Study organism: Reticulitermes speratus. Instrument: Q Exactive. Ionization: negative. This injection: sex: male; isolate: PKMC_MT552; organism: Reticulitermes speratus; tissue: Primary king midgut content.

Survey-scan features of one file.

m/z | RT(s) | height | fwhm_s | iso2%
296.948 | 943 | 1.5e4 | 18 | -
260.984 | 943 | 1.4e4 | 25 | -
439.814 | 943 | 1.4e4 | 25 | -
507.291 | 945 | 1.7e4 | 8 | -
591.761 | 949 | 1.8e4 | 32 | -
370.931 | 949 | 1.7e4 | 35 | -
356.922 | 949 | 1.6e4 | 14 | -
529.801 | 949 | 1.5e4 | 23 | -
391.852 | 949 | 1.5e4 | 23 | -
407.826 | 950 | 2.3e4 | 124 | -
332.922 | 952 | 1.6e4 | 13 | -
437.848 | 954 | 2.0e4 | 27 | -
374.846 | 954 | 1.6e4 | 42 | -
333.867 | 954 | 1.5e4 | 23 | -
270.929 | 954 | 1.5e4 | 37 | -
495.844 | 954 | 1.5e4 | 32 | -
524.848 | 956 | 4.0e4 | 111 | -
476.830 | 956 | 2.1e4 | 128 | -
444.888 | 956 | 1.9e4 | 51 | -
492.854 | 956 | 1.8e4 | 14 | -
307.891 | 956 | 1.5e4 | 16 | -
342.118 | 956 | 1.5e4 | 58 | -
478.777 | 957 | 4.2e4 | 21 | -
467.819 | 957 | 4.0e4 | 50 | -
464.821 | 957 | 4.0e4 | 10 | -
417.854 | 957 | 3.1e4 | 70 | -
582.746 | 957 | 2.9e4 | 35 | -
420.821 | 957 | 2.8e4 | 21 | -
470.812 | 957 | 2.6e4 | 100 | -
537.747 | 957 | 2.4e4 | 47 | -
486.812 | 957 | 2.0e4 | 16 | -
282.914 | 957 | 1.7e4 | 12 | -
532.809 | 957 | 1.6e4 | 24 | -
361.971 | 957 | 1.5e4 | 54 | -
283.910 | 960 | 3.8e4 | 117 | -
473.837 | 960 | 2.7e4 | 71 | -
362.865 | 960 | 2.2e4 | 97 | -
391.818 | 960 | 1.9e4 | 55 | -
402.852 | 960 | 1.9e4 | 15 | -
271.228 | 960 | 1.7e4 | 37 | -
363.877 | 960 | 1.7e4 | 94 | -
440.792 | 960 | 1.6e4 | 37 | -
293.176 | 960 | 1.5e4 | 23 | -
409.956 | 960 | 1.4e4 | 34 | -
550.777 | 962 | 3.9e4 | 14 | -
318.891 | 962 | 3.5e4 | 18 | -
385.845 | 962 | 3.0e4 | 29 | -
558.794 | 962 | 2.4e4 | 60 | -
333.883 | 962 | 2.1e4 | 34 | -
480.776 | 962 | 1.9e4 | 12 | -
624.783 | 962 | 1.8e4 | 35 | -
519.830 | 962 | 1.8e4 | 19 | -
488.786 | 962 | 1.7e4 | 63 | -
534.783 | 964 | 2.7e4 | 28 | -
469.138 | 964 | 2.0e4 | 19 | -
604.793 | 964 | 1.7e4 | 22 | -
493.822 | 964 | 1.7e4 | 14 | -
236.929 | 966 | 2.4e4 | 28 | -
317.880 | 966 | 2.1e4 | 156 | -
414.912 | 966 | 1.9e4 | 66 | -
264.873 | 968 | 2.0e4 | 59 | -
338.916 | 968 | 1.6e4 | 59 | -
296.997 | 968 | 1.5e4 | 16 | -
262.858 | 971 | 2.3e4 | 53 | -
464.803 | 971 | 1.7e4 | 23 | -
508.873 | 971 | 1.5e4 | 22 | -
459.875 | 973 | 2.3e4 | 52 | -
427.858 | 973 | 1.8e4 | 106 | -
457.119 | 973 | 1.7e4 | 42 | -
475.849 | 973 | 1.6e4 | 26 | -
456.788 | 975 | 4.1e4 | 18 | -
620.765 | 975 | 4.1e4 | 18 | -
330.807 | 975 | 2.8e4 | 18 | -
524.775 | 975 | 2.8e4 | 55 | -
519.778 | 975 | 2.6e4 | 53 | -
494.789 | 975 | 2.5e4 | 85 | -
246.965 | 975 | 2.5e4 | 97 | -
342.836 | 975 | 2.4e4 | 31 | -
522.776 | 975 | 2.3e4 | 73 | -
343.045 | 975 | 2.3e4 | 18 | -
348.870 | 975 | 2.0e4 | 43 | -
698.911 | 975 | 1.8e4 | 17 | -
342.007 | 975 | 1.7e4 | 97 | -
378.868 | 975 | 1.7e4 | 18 | -
276.897 | 976 | 2.3e4 | 14 | -
452.790 | 978 | 2.3e4 | 40 | -
339.858 | 978 | 2.2e4 | 105 | -
400.835 | 978 | 2.1e4 | 52 | -
426.908 | 978 | 1.5e4 | 36 | -
408.788 | 980 | 4.3e4 | 12 | -
502.761 | 980 | 3.5e4 | 16 | -
552.777 | 980 | 3.2e4 | 11 | -
470.838 | 980 | 2.9e4 | 29 | -
660.710 | 980 | 2.8e4 | 22 | -
423.836 | 980 | 2.7e4 | 184 | -
430.850 | 980 | 2.6e4 | 21 | -
378.907 | 980 | 2.5e4 | 45 | -
434.893 | 980 | 2.4e4 | 67 | -
321.872 | 980 | 2.4e4 | 112 | -
424.798 | 980 | 2.4e4 | 18 | -
356.879 | 980 | 2.4e4 | 16 | -
440.841 | 980 | 2.1e4 | 28 | -
338.875 | 980 | 2.1e4 | 55 | -
324.835 | 980 | 1.6e4 | 20 | -
243.880 | 980 | 1.5e4 | 36 | -
388.841 | 982 | 3.4e4 | 24 | -
271.228 | 982 | 3.3e4 | 20 | -
337.877 | 982 | 1.8e4 | 79 | -
489.283 | 982 | 1.8e4 | 37 | -
538.800 | 982 | 1.7e4 | 18 | -
511.817 | 982 | 1.7e4 | 35 | -
337.953 | 984 | 1.9e4 | 31 | -
384.055 | 985 | 2.1e4 | 15 | -
538.780 | 985 | 1.7e4 | 17 | -
488.785 | 987 | 2.0e4 | 40 | -
268.972 | 987 | 1.7e4 | 59 | -
405.864 | 987 | 1.5e4 | 41 | -
445.833 | 987 | 1.4e4 | 44 | -
450.190 | 990 | 4.3e4 | 11 | -
327.955 | 990 | 2.0e4 | 153 | -
377.938 | 990 | 1.5e4 | 13 | -
276.996 | 990 | 1.5e4 | 18 | -
753.227 | 992 | 4.4e4 | 9 | -
733.259 | 992 | 2.5e4 | 9 | -
725.323 | 992 | 2.4e4 | 9 | -
221.988 | 992 | 1.7e4 | 40 | -
519.831 | 992 | 1.6e4 | 22 | -
489.810 | 992 | 1.5e4 | 26 | -
763.203 | 994 | 2.5e4 | 11 | -
294.885 | 994 | 1.6e4 | 32 | -
401.882 | 994 | 1.5e4 | 18 | -
349.905 | 994 | 1.5e4 | 37 | -
261.851 | 994 | 1.4e4 | 12 | -
504.803 | 996 | 2.6e4 | 40 | -
356.922 | 996 | 2.0e4 | 48 | -
305.918 | 996 | 1.5e4 | 29 | -
348.870 | 996 | 1.5e4 | 71 | -
374.846 | 998 | 1.9e4 | 28 | -
443.864 | 998 | 1.6e4 | 14 | -
475.849 | 1000 | 1.7e4 | 31 | -
300.962 | 1002 | 2.7e4 | 48 | -
601.794 | 1002 | 2.1e4 | 116 | -
492.856 | 1002 | 1.7e4 | 40 | -
354.061 | 1002 | 1.6e4 | 46 | -
521.810 | 1002 | 1.6e4 | 18 | -
295.916 | 1002 | 1.5e4 | 26 | -
309.921 | 1002 | 1.4e4 | 20 | -
550.799 | 1004 | 2.3e4 | 28 | -
422.821 | 1004 | 1.7e4 | 97 | -
558.795 | 1006 | 1.8e4 | 22 | -
555.797 | 1006 | 1.8e4 | 29 | -
480.795 | 1006 | 1.6e4 | 15 | -
298.964 | 1006 | 1.5e4 | 48 | -
552.777 | 1006 | 1.5e4 | 11 | -
371.148 | 1007 | 1.8e4 | 75 | -
387.843 | 1007 | 1.7e4 | 9 | -
485.790 | 1007 | 1.5e4 | 31 | -
342.117 | 1011 | 1.5e4 | 39 | -
237.930 | 1011 | 1.5e4 | 18 | -
267.848 | 1011 | 1.5e4 | 69 | -
494.789 | 1013 | 2.9e4 | 55 | -
289.937 | 1013 | 1.9e4 | 43 | -
442.834 | 1013 | 1.6e4 | 12 | -
703.263 | 1013 | 1.5e4 | 20 | -
348.940 | 1013 | 1.5e4 | 45 | -
421.842 | 1015 | 2.4e4 | 40 | -
349.945 | 1015 | 1.8e4 | 76 | -
378.908 | 1015 | 1.7e4 | 13 | -
582.746 | 1015 | 1.5e4 | 13 | -
698.911 | 1017 | 2.4e4 | 46 | -
302.943 | 1017 | 1.8e4 | 65 | -
478.778 | 1017 | 1.6e4 | 21 | -
430.886 | 1019 | 1.7e4 | 24 | -
354.958 | 1019 | 1.6e4 | 58 | -
446.832 | 1021 | 2.2e4 | 71 | -
573.789 | 1021 | 2.0e4 | 99 | -
489.827 | 1021 | 1.9e4 | 64 | -
521.845 | 1021 | 1.9e4 | 28 | -
459.838 | 1021 | 1.9e4 | 58 | -
521.213 | 1021 | 1.7e4 | 38 | -
473.838 | 1023 | 2.7e4 | 34 | -
447.865 | 1023 | 1.9e4 | 37 | -
357.061 | 1023 | 1.6e4 | 51 | -
469.865 | 1024 | 1.7e4 | 28 | -
337.952 | 1024 | 1.4e4 | 21 | -
497.396 | 1027 | 3.0e4 | 8 | -
501.858 | 1027 | 2.1e4 | 167 | -
604.792 | 1027 | 1.7e4 | 19 | -
350.924 | 1027 | 1.7e4 | 108 | -
396.873 | 1027 | 1.7e4 | 50 | -
465.819 | 1029 | 4.2e4 | 17 | -
462.805 | 1029 | 3.9e4 | 32 | -
424.797 | 1029 | 2.8e4 | 40 | -
391.818 | 1029 | 2.4e4 | 25 | -
452.790 | 1029 | 2.3e4 | 54 | -
254.940 | 1029 | 2.0e4 | 28 | -
461.806 | 1029 | 1.8e4 | 52 | -
402.852 | 1029 | 1.7e4 | 29 | -
464.803 | 1029 | 1.7e4 | 45 | -
389.876 | 1029 | 1.7e4 | 69 | -
